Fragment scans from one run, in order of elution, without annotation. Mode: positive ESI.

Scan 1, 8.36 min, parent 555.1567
#1 216.982	6
#2 233.024	6
#3 262.974	4
#4 304.948	8
#5 322.941	5
#6 505.094	11
#7 506.101	5
#8 523.140	7
#9 537.084	100
#10 538.094	27

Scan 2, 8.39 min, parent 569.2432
#1 171.033	10
#2 206.935	14
#3 210.998	43
#4 212.007	8
#5 228.985	16
#6 244.947	16
#7 247.004	29
#8 305.001	12
#9 482.988	7
#10 501.035	18
#11 515.069	15
#12 519.060	13
#13 533.076	100
#14 534.014	27
#15 537.060	7
#16 549.020	13
#17 551.073	35
#18 552.079	12

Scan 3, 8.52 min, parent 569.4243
#1 171.008	9
#2 206.942	13
#3 210.978	17
#4 229.075	10
#5 244.924	7
#6 247.001	18
#7 304.904	13
#8 401.049	11
#9 483.041	9
#10 500.934	8
#11 515.082	14
#12 516.079	11
#13 533.059	100
#14 534.080	22
#15 536.927	11
#16 549.090	11
#17 551.074	19
#18 552.070	13

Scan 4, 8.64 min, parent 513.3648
#1 172.958	10
#2 190.969	28
#3 206.945	8
#4 262.898	6
#5 272.955	6
#6 290.957	9
#7 302.951	14
#8 304.950	34
#9 316.922	13
#10 322.922	100
#11 323.919	16
#12 334.894	6
#13 336.920	18
#14 462.965	12
#15 480.985	29
#16 493.077	5
#17 494.944	57
#18 496.044	14

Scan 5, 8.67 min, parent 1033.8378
#1 689.163	13
#2 690.213	6
#3 761.214	21
#4 762.193	14
#5 829.213	10
#6 830.247	5
#7 833.208	10
#8 834.246	7
#9 861.273	90
#10 862.258	54
#11 863.260	15
#12 901.310	7
#13 902.314	5
#14 933.334	100
#15 934.301	61
#16 935.296	18
#17 1001.349	17
#18 1002.358	9

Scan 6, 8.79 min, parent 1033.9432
#1 689.092	8
#2 690.210	4
#3 761.223	15
#4 762.235	10
#5 763.241	4
#6 829.268	6
#7 833.253	12
#8 834.254	7
#9 861.280	100
#10 862.259	46
#11 863.264	16
#12 901.235	6
#13 933.320	83
#14 934.308	59
#15 935.315	23
#16 1001.346	20
#17 1002.280	6
#18 1003.411	5

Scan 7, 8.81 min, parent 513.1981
#1 190.929	33
#2 206.950	12
#3 272.859	9
#4 288.971	9
#5 290.969	11
#6 302.913	24
#7 304.973	51
#8 316.967	18
#9 320.840	9
#10 322.949	96
#11 334.920	9
#12 336.929	20
#13 452.931	11
#14 462.943	18
#15 480.968	13
#16 481.927	9
#17 494.985	100
#18 496.027	27

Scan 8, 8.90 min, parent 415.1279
#1 118.937	26
#2 119.121	22
#3 132.993	20
#4 242.897	26
#5 247.865	19
#6 252.865	12
#7 280.814	26
#8 282.029	17
#9 286.960	35
#10 295.006	39
#11 336.272	41
#12 353.192	24
#13 358.804	14
#14 380.983	100
#15 395.043	13
#16 396.317	19
#17 396.976	15
#18 397.365	13

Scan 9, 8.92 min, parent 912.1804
#1 436.990	48
#2 497.146	100
#3 498.136	32
#4 590.122	31
#5 591.044	31
#6 592.105	20
#7 630.991	10
#8 646.018	12
#9 841.426	22
#10 862.236	10
#11 875.182	11
#12 880.214	23
#13 881.255	16
#14 891.252	33
#15 892.295	33
#16 893.237	42
#17 894.221	58
#18 895.239	20

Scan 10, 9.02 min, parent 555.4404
#1 304.917	10
#2 322.935	5
#3 505.072	7
#4 537.080	100
#5 538.111	32

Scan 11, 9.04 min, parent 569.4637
#1 210.999	39
#2 228.884	21
#3 231.048	22
#4 247.086	36
#5 271.897	11
#6 304.929	14
#7 364.997	11
#8 482.968	14
#9 501.036	23
#10 514.998	12
#11 516.131	12
#12 518.983	16
#13 533.052	100
#14 534.073	27
#15 537.052	29
#16 551.098	47
#17 552.177	31
#18 553.130	11

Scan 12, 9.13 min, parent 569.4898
#1 206.964	18
#2 210.979	41
#3 228.913	18
#4 231.017	22
#5 304.877	20
#6 500.960	25
#7 508.079	15
#8 514.946	16
#9 515.267	16
#10 516.005	20
#11 518.998	13
#12 533.077	100
#13 534.060	47
#14 537.061	34
#15 548.998	15
#16 550.059	20
#17 551.062	43
#18 552.013	17

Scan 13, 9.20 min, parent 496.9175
#1 173.010	21
#2 296.075	4
#3 329.959	4
#4 371.063	100
#5 372.067	23
#6 407.147	6
#7 414.960	5
#8 421.803	6
#9 438.953	4
#10 451.951	5
#11 462.049	4
#12 467.137	6
#13 478.223	6
#14 480.230	7

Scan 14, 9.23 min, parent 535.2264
#1 212.951	100
#2 213.871	14
#3 249.836	17
#4 367.044	16
#5 368.180	36
#6 394.991	18
#7 450.946	15
#8 451.897	30
#9 456.959	26
#10 459.209	15
#11 496.209	24
#12 500.803	14
#13 505.152	29
#14 515.098	24
#15 516.931	15
#16 517.130	30
#17 526.616	15
#18 533.274	37

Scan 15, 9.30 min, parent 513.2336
#1 190.917	35
#2 263.033	6
#3 273.900	8
#4 288.953	9
#5 294.907	6
#6 302.918	24
#7 304.903	26
#8 305.040	6
#9 316.946	16
#10 320.969	9
#11 322.911	100
#12 334.880	8
#13 336.730	8
#14 336.968	8
#15 476.914	8
#16 480.897	29
#17 494.987	63
#18 495.968	15

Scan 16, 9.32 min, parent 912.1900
#1 589.072	18
#2 590.042	54
#3 590.966	27
#4 592.099	43
#5 593.113	21
#6 630.124	29
#7 648.018	18
#8 754.122	25
#9 878.149	18
#10 879.184	22
#11 880.231	42
#12 881.217	27
#13 891.293	24
#14 892.122	20
#15 892.344	23
#16 893.360	36
#17 894.274	100
#18 895.213	41

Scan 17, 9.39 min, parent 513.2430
#1 190.964	25
#2 246.956	9
#3 262.969	16
#4 290.869	10
#5 302.780	26
#6 304.950	79
#7 316.775	16
#8 322.922	100
#9 323.905	20
#10 334.805	9
#11 336.865	16
#12 423.078	15
#13 436.903	10
#14 462.900	18
#15 480.933	26
#16 481.883	17
#17 494.981	94
#18 495.997	11

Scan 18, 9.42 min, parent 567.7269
#1 188.974	4
#2 206.942	4
#3 210.967	6
#4 231.010	100
#5 232.020	13
#6 246.997	6
#7 501.025	4
#8 533.058	14
#9 548.305	8
#10 550.286	5

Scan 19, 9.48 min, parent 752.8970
#1 264.964	6
#2 277.038	19
#3 309.008	6
#4 321.008	10
#5 471.198	6
#6 559.213	5
#7 603.267	5
#8 623.077	7
#9 624.179	5
#10 647.369	5
#11 691.420	6
#12 735.395	100
#13 736.441	25

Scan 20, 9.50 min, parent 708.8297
#1 277.082	18
#2 321.068	9
#3 579.196	8
#4 647.341	6
#5 648.283	4
#6 691.365	100
#7 692.325	17

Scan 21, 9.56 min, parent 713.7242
#1 242.998	10
#2 270.968	19
#3 286.977	28
#4 303.026	14
#5 330.983	23
#6 375.055	45
#7 391.080	12
#8 419.027	12
#9 435.060	18
#10 463.063	100
#11 464.120	17
#12 479.042	56
#13 507.158	16
#14 601.226	48
#15 602.268	15
#16 641.228	41
#17 642.249	12
#18 694.344	9

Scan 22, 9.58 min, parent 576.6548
#1 277.090	13
#2 447.048	17
#3 559.243	100
#4 560.235	17

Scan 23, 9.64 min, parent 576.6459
#1 277.083	18
#2 447.029	15
#3 559.225	100
#4 560.233	20

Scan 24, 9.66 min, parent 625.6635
#1 198.976	22
#2 215.007	11
#3 242.992	26
#4 271.006	35
#5 286.953	54
#6 302.948	12
#7 315.004	10
#8 331.001	15
#9 346.983	11
#10 375.033	100
#11 376.013	25
#12 390.973	48
#13 419.008	26
#14 513.110	84
#15 514.136	16
#16 553.147	56
#17 554.134	28
#18 606.429	10

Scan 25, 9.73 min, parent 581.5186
#1 170.991	18
#2 198.910	25
#3 215.006	13
#4 226.954	14
#5 242.981	34
#6 259.037	13
#7 270.946	26
#8 286.981	26
#9 300.935	52
#10 302.890	21
#11 331.017	56
#12 346.979	43
#13 374.952	40
#14 469.038	100
#15 470.122	17
#16 509.086	65
#17 510.160	22
#18 562.058	13

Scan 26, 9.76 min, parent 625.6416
#1 199.020	32
#2 243.017	23
#3 270.991	30
#4 286.964	62
#5 315.004	12
#6 331.019	15
#7 375.068	100
#8 375.932	11
#9 391.003	57
#10 418.984	32
#11 493.099	14
#12 513.108	64
#13 514.107	20
#14 553.164	43
#15 581.265	12
#16 605.224	25
#17 606.556	10
#18 607.009	11

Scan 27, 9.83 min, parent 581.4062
#1 182.970	6
#2 212.934	8
#3 242.965	11
#4 256.952	5
#5 271.054	6
#6 300.967	100
#7 301.990	19
#8 314.972	8
#9 331.013	41
#10 346.922	16
#11 375.008	10
#12 469.055	32
#13 469.988	7
#14 509.181	7
#15 510.070	8
#16 523.099	5
#17 560.084	6
#18 563.336	5

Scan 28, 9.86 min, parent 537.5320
#1 170.887	20
#2 198.941	53
#3 206.927	22
#4 212.904	19
#5 271.018	45
#6 286.982	63
#7 302.990	17
#8 304.884	28
#9 330.950	41
#10 396.940	19
#11 417.929	19
#12 425.011	100
#13 425.977	27
#14 465.046	52
#15 487.772	22
#16 517.114	84
#17 518.241	26
#18 518.839	20

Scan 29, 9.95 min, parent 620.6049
#1 234.948	14
#2 277.091	22
#3 304.914	15
#4 321.027	28
#5 323.078	12
#6 331.990	10
#7 365.053	11
#8 455.461	11
#9 491.164	33
#10 499.304	19
#11 520.914	13
#12 585.991	11
#13 600.133	13
#14 600.470	11
#15 601.138	19
#16 602.321	13
#17 603.344	100
#18 604.227	20

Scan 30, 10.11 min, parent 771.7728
#1 271.060	4
#2 286.995	5
#3 331.069	6
#4 375.052	6
#5 391.030	4
#6 419.065	11
#7 479.114	7
#8 507.171	22
#9 508.164	6
#10 523.177	12
#11 551.217	6
#12 645.278	14
#13 685.341	100
#14 686.306	38
#15 687.293	10
#16 699.316	8
#17 750.366	9
#18 751.382	10

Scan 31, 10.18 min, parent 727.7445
#1 256.973	5
#2 271.046	6
#3 286.985	14
#4 331.014	8
#5 375.012	12
#6 391.071	8
#7 419.005	6
#8 435.039	10
#9 463.088	40
#10 464.025	5
#11 479.056	13
#12 507.138	8
#13 601.219	23
#14 602.237	12
#15 641.288	100
#16 642.301	38
#17 643.247	7
#18 656.254	5

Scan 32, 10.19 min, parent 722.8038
#1 220.944	4
#2 289.112	4
#3 291.108	26
#4 335.050	12
#5 352.999	4
#6 579.143	6
#7 661.306	8
#8 705.374	100
#9 706.354	30

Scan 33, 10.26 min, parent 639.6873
#1 198.977	5
#2 214.924	6
#3 243.006	14
#4 258.976	6
#5 271.016	20
#6 272.986	5
#7 287.039	27
#8 303.041	7
#9 315.027	8
#10 331.007	11
#11 347.019	9
#12 375.019	31
#13 390.988	18
#14 419.023	10
#15 513.107	57
#16 514.103	14
#17 553.160	100
#18 554.175	32

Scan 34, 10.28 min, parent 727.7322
#1 271.029	11
#2 286.950	10
#3 331.011	7
#4 346.923	8
#5 375.016	24
#6 391.001	9
#7 419.083	10
#8 435.037	13
#9 463.087	37
#10 479.059	21
#11 507.128	21
#12 553.933	8
#13 601.223	45
#14 602.233	19
#15 625.965	8
#16 641.263	100
#17 642.238	26
#18 643.254	16

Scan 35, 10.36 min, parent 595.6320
#1 182.900	6
#2 199.023	7
#3 242.883	13
#4 258.968	5
#5 270.978	10
#6 287.021	14
#7 303.038	5
#8 315.003	6
#9 331.013	35
#10 331.873	5
#11 347.035	17
#12 375.068	12
#13 469.042	100
#14 470.022	19
#15 509.107	90
#16 510.083	18
#17 576.204	6
#18 577.129	9

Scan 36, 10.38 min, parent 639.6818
#1 227.065	12
#2 242.973	15
#3 271.029	24
#4 287.026	27
#5 303.062	12
#6 331.030	11
#7 346.960	10
#8 374.969	44
#9 391.009	27
#10 419.058	10
#11 420.095	8
#12 483.014	7
#13 513.109	74
#14 514.112	32
#15 553.172	100
#16 554.141	18
#17 554.335	7
#18 620.313	14

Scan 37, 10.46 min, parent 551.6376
#1 198.992	15
#2 200.013	9
#3 227.034	8
#4 270.884	10
#5 273.087	14
#6 286.973	29
#7 299.051	9
#8 303.040	24
#9 304.892	44
#10 331.029	10
#11 377.053	12
#12 424.987	100
#13 425.892	18
#14 465.043	43
#15 465.901	9
#16 466.107	12
#17 506.584	9
#18 532.101	11

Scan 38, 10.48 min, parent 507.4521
#1 226.870	15
#2 243.049	13
#3 259.062	20
#4 268.183	66
#5 269.106	27
#6 271.036	17
#7 272.911	12
#8 287.029	11
#9 341.005	12
#10 344.072	17
#11 381.010	100
#12 382.067	30
#13 421.012	35
#14 422.070	9
#15 423.041	19
#16 423.957	23
#17 461.108	25
#18 488.052	10

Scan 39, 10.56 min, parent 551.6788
#1 186.927	32
#2 188.928	32
#3 198.960	41
#4 226.990	35
#5 258.863	36
#6 271.138	43
#7 287.017	40
#8 292.951	40
#9 304.989	27
#10 322.937	49
#11 362.861	26
#12 425.030	100
#13 426.037	38
#14 427.865	29
#15 450.147	31
#16 468.999	39
#17 477.084	27
#18 532.187	42

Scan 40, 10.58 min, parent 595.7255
#1 258.872	28
#2 286.976	21
#3 331.006	57
#4 350.147	23
#5 381.897	21
#6 438.974	29
#7 469.188	20
#8 495.867	19
#9 509.136	77
#10 512.817	24
#11 519.272	23
#12 533.180	23
#13 548.004	18
#14 562.428	27
#15 563.232	31
#16 577.202	100
#17 578.092	65
#18 594.159	24

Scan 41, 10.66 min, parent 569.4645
#1 273.018	18
#2 321.022	25
#3 323.085	22
#4 371.064	43
#5 388.929	100
#6 389.998	30
#7 419.018	45
#8 434.934	99
#9 435.971	53
#10 484.942	22
#11 533.083	54
#12 534.115	23
#13 538.026	28
#14 550.241	27
#15 551.071	48
#16 552.016	57
#17 552.868	24
#18 553.191	91

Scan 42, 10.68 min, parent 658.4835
#1 337.017	7
#2 475.399	8
#3 553.292	10
#4 567.107	13
#5 573.880	12
#6 576.907	7
#7 584.240	38
#8 585.248	10
#9 617.163	35
#10 618.062	7
#11 638.090	19
#12 638.391	14
#13 639.002	10
#14 639.384	15
#15 639.835	9
#16 640.262	100
#17 640.996	20
#18 641.288	39

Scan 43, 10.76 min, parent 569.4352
#1 242.866	17
#2 247.019	19
#3 265.866	42
#4 371.088	50
#5 391.085	20
#6 410.991	18
#7 454.997	17
#8 495.303	35
#9 501.040	21
#10 506.085	26
#11 512.198	48
#12 533.086	75
#13 534.089	47
#14 548.746	17
#15 550.270	20
#16 551.224	35
#17 553.206	100
#18 564.740	32

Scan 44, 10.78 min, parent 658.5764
#1 304.850	28
#2 459.038	99
#3 499.991	23
#4 537.616	22
#5 573.954	30
#6 575.207	30
#7 599.093	28
#8 617.016	61
#9 617.984	42
#10 627.156	23
#11 638.269	90
#12 638.489	23
#13 639.089	27
#14 639.407	48
#15 640.394	32
#16 641.175	70
#17 641.386	100
#18 642.380	43

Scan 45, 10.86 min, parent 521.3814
#1 228.893	9
#2 242.964	10
#3 270.866	8
#4 272.866	10
#5 361.911	6
#6 380.999	41
#7 403.742	9
#8 420.918	20
#9 421.167	8
#10 422.986	10
#11 435.106	7
#12 437.041	100
#13 438.012	37
#14 438.908	33
#15 439.833	7
#16 501.960	13
#17 503.030	34
#18 503.935	10

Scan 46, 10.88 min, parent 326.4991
#1 174.212	6
#2 184.116	18
#3 186.088	100
#4 187.130	32
#5 307.083	5
#6 308.053	13

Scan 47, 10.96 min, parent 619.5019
#1 280.915	27
#2 321.090	26
#3 323.001	34
#4 368.942	35
#5 437.008	88
#6 438.070	23
#7 447.056	34
#8 507.091	61
#9 538.977	36
#10 547.803	25
#11 563.085	26
#12 565.303	25
#13 581.057	28
#14 583.274	25
#15 599.076	100
#16 600.037	29
#17 601.208	59
#18 602.148	30

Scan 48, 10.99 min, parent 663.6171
#1 427.678	24
#2 481.044	84
#3 491.051	28
#4 495.153	44
#5 547.139	25
#6 551.182	100
#7 552.154	45
#8 553.397	26
#9 579.897	30
#10 581.694	21
#11 585.053	23
#12 604.133	40
#13 607.329	98
#14 608.296	30
#15 629.084	28
#16 643.303	31
#17 644.148	26
#18 645.298	26

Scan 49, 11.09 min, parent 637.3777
#1 187.986	14
#2 202.925	12
#3 212.210	8
#4 219.139	12
#5 259.054	100
#6 260.076	15
#7 308.991	7
#8 371.077	7
#9 398.149	15
#10 552.836	10
#11 553.101	28
#12 554.189	13
#13 554.953	8
#14 581.317	20
#15 590.828	7
#16 617.049	14
#17 618.491	9
#18 627.428	10

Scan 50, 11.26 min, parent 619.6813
#1 309.008	5
#2 322.978	5
#3 362.991	5
#4 445.143	6
#5 499.212	100
#6 500.163	20
#7 501.140	5
#8 535.086	6
#9 539.224	15
#10 575.344	5
#11 579.284	5
#12 599.045	6
#13 599.330	10
#14 600.351	10
#15 601.348	5

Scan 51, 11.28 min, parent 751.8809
#1 277.101	19
#2 332.881	29
#3 372.923	20
#4 489.167	36
#5 569.179	23
#6 589.294	86
#7 631.446	100
#8 632.394	53
#9 639.293	19
#10 664.381	21
#11 668.336	19
#12 668.575	27
#13 702.555	20
#14 722.182	35
#15 731.247	34
#16 734.184	23
#17 735.054	26
#18 741.398	21

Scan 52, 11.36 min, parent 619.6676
#1 428.710	19
#2 446.804	25
#3 450.162	19
#4 493.116	27
#5 499.283	88
#6 500.073	34
#7 534.690	29
#8 535.118	31
#9 536.887	30
#10 537.970	44
#11 555.366	22
#12 575.360	19
#13 588.264	19
#14 598.955	25
#15 599.206	39
#16 600.026	30
#17 601.255	100
#18 603.242	27

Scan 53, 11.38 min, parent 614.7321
#1 224.928	9
#2 230.772	9
#3 414.958	11
#4 417.243	17
#5 465.241	16
#6 476.991	9
#7 519.710	12
#8 531.042	24
#9 531.504	11
#10 548.147	10
#11 548.741	19
#12 554.243	10
#13 566.544	9
#14 596.210	10
#15 596.681	10
#16 597.339	100
#17 598.345	17
#18 612.303	9

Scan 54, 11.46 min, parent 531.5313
#1 257.178	12
#2 304.968	9
#3 333.116	9
#4 384.991	7
#5 401.049	19
#6 403.022	13
#7 441.959	9
#8 449.091	100
#9 450.053	32
#10 466.492	16
#11 490.591	7
#12 506.263	10
#13 512.078	21
#14 514.205	15
#15 514.878	7
#16 516.104	12
#17 518.793	13
#18 528.523	10

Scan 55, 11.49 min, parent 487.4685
#1 161.115	44
#2 216.048	69
#3 229.241	28
#4 260.960	35
#5 280.949	50
#6 281.991	33
#7 375.084	22
#8 386.146	21
#9 399.147	55
#10 402.900	37
#11 404.887	51
#12 405.901	33
#13 427.121	74
#14 428.928	39
#15 449.053	72
#16 457.115	20
#17 468.421	100
#18 469.272	74

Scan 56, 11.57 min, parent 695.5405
#1 212.022	50
#2 321.147	28
#3 371.084	39
#4 477.089	56
#5 481.115	25
#6 580.248	28
#7 581.167	25
#8 584.212	27
#9 610.983	57
#10 611.902	58
#11 613.095	51
#12 613.985	100
#13 653.412	25
#14 665.678	25
#15 675.149	34
#16 675.987	36
#17 677.303	32
#18 693.446	65

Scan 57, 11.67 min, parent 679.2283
#1 328.916	13
#2 331.009	15
#3 331.772	13
#4 462.886	34
#5 465.103	12
#6 558.210	12
#7 580.270	18
#8 594.970	48
#9 597.029	23
#10 597.279	16
#11 598.159	38
#12 635.407	19
#13 647.186	13
#14 655.367	17
#15 658.853	21
#16 659.193	29
#17 660.474	15
#18 677.434	100

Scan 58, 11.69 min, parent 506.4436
#1 266.119	9
#2 268.180	100
#3 269.199	21
#4 315.015	26
#5 316.029	11
#6 333.024	9
#7 342.021	12
#8 348.972	5
#9 421.973	12
#10 424.015	7
#11 450.262	4
#12 458.500	5
#13 458.761	9
#14 459.057	6
#15 459.853	8
#16 460.081	10
#17 473.196	6
#18 489.264	6

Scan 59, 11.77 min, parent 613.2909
#1 365.084	4
#2 371.035	5
#3 396.971	4
#4 410.985	14
#5 463.083	6
#6 530.747	9
#7 531.105	100
#8 532.125	62
#9 533.036	8

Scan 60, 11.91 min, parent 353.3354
#1 295.084	100
#2 351.492	37

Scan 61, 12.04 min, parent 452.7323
#1 172.161	7
#2 184.118	6
#3 310.247	12
#4 312.212	100
#5 313.269	25

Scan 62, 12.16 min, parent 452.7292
#1 172.157	9
#2 184.072	4
#3 310.225	13
#4 312.223	100
#5 313.207	15

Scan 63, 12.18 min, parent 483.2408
#1 226.877	100
#2 227.834	41
#3 228.959	44
#4 240.086	29
#5 244.065	39
#6 272.053	17
#7 275.960	25
#8 279.022	14
#9 283.138	24
#10 311.193	17
#11 313.116	19
#12 356.033	19
#13 357.047	40
#14 358.147	18
#15 397.238	25
#16 464.022	18
#17 464.270	19
#18 465.102	50

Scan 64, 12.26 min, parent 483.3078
#1 226.907	100
#2 228.015	23
#3 256.212	8
#4 277.060	21
#5 283.007	24
#6 292.897	16
#7 355.022	10
#8 357.085	12
#9 406.712	10
#10 422.991	16
#11 426.904	21
#12 427.132	14
#13 437.272	8
#14 447.060	74
#15 448.102	33
#16 464.709	8
#17 465.175	24
#18 466.020	11

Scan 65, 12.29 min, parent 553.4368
#1 206.947	16
#2 221.101	22
#3 228.803	9
#4 327.083	24
#5 386.928	10
#6 392.834	12
#7 395.053	10
#8 418.996	100
#9 420.003	49
#10 449.366	11
#11 469.050	21
#12 470.924	10
#13 492.866	19
#14 494.044	9
#15 536.330	14
#16 537.086	35
#17 537.301	49
#18 543.742	9

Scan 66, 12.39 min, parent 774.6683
#1 299.129	16
#2 305.002	23
#3 343.082	18
#4 353.065	18
#5 459.075	12
#6 491.245	20
#7 547.131	13
#8 600.464	14
#9 691.156	18
#10 692.286	14
#11 693.104	13
#12 713.319	32
#13 727.336	12
#14 756.040	12
#15 757.241	100
#16 757.494	94
#17 757.571	17
#18 758.431	58

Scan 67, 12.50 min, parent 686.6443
#1 220.928	4
#2 283.124	4
#3 299.032	9
#4 304.867	6
#5 342.851	7
#6 343.188	7
#7 429.021	6
#8 449.265	5
#9 459.036	26
#10 460.089	6
#11 493.245	5
#12 666.643	34
#13 667.255	5
#14 667.710	15
#15 668.639	7
#16 669.419	100
#17 670.328	24

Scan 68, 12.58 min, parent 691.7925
#1 262.953	35
#2 360.859	100
#3 379.079	38
#4 391.038	56
#5 503.363	38
#6 517.209	55
#7 523.182	36
#8 531.333	66
#9 550.224	38
#10 559.355	35
#11 608.048	73
#12 609.072	92
#13 609.584	35
#14 610.140	59
#15 645.051	35
#16 655.309	36
#17 671.306	78
#18 673.208	44

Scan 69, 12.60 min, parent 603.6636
#1 322.930	67
#2 341.084	46
#3 350.960	31
#4 374.973	31
#5 449.148	28
#6 460.527	40
#7 483.221	61
#8 521.032	55
#9 522.126	48
#10 539.959	31
#11 542.213	34
#12 553.996	31
#13 555.960	29
#14 583.487	43
#15 584.102	94
#16 584.325	42
#17 585.147	100
#18 601.940	32

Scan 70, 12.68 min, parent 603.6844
#1 235.990	53
#2 306.116	47
#3 322.951	90
#4 465.962	92
#5 469.179	52
#6 474.209	49
#7 475.103	46
#8 484.943	43
#9 491.034	100
#10 516.928	65
#11 520.865	73
#12 521.022	54
#13 556.981	59
#14 572.246	56
#15 583.150	78
#16 583.971	53
#17 584.498	68
#18 586.583	58

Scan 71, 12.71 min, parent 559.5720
#1 254.131	50
#2 259.017	64
#3 278.804	59
#4 361.097	91
#5 389.991	58
#6 457.148	63
#7 473.491	54
#8 474.895	68
#9 477.000	90
#10 477.891	94
#11 478.230	100
#12 494.754	61
#13 502.178	73
#14 541.169	84
#15 548.615	65
#16 548.806	51
#17 550.643	87
#18 551.703	58

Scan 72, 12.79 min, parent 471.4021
#1 150.053	23
#2 156.959	16
#3 188.084	22
#4 213.079	21
#5 304.303	36
#6 304.867	37
#7 305.177	53
#8 319.179	25
#9 330.084	43
#10 343.022	24
#11 357.044	100
#12 358.991	31
#13 419.309	29
#14 433.240	44
#15 448.490	28
#16 449.524	13
#17 452.196	19
#18 469.115	27

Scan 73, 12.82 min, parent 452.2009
#1 172.141	12
#2 184.087	13
#3 310.266	11
#4 312.203	100
#5 313.209	17

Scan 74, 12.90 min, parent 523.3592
#1 238.928	6
#2 305.053	6
#3 326.977	6
#4 342.866	4
#5 365.033	14
#6 366.312	6
#7 403.083	19
#8 404.052	6
#9 438.927	7
#10 442.679	5
#11 463.095	100
#12 464.008	9
#13 464.193	16
#14 496.522	4
#15 499.773	6
#16 505.960	4

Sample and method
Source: Fungi
MS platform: amaZon X
Preparation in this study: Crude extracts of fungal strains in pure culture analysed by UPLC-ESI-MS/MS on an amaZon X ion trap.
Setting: root endosphere isolate
Method: UPLC-ESI-MS/MS, amaZon X
Material: crude extract of pure fungal culture
Title: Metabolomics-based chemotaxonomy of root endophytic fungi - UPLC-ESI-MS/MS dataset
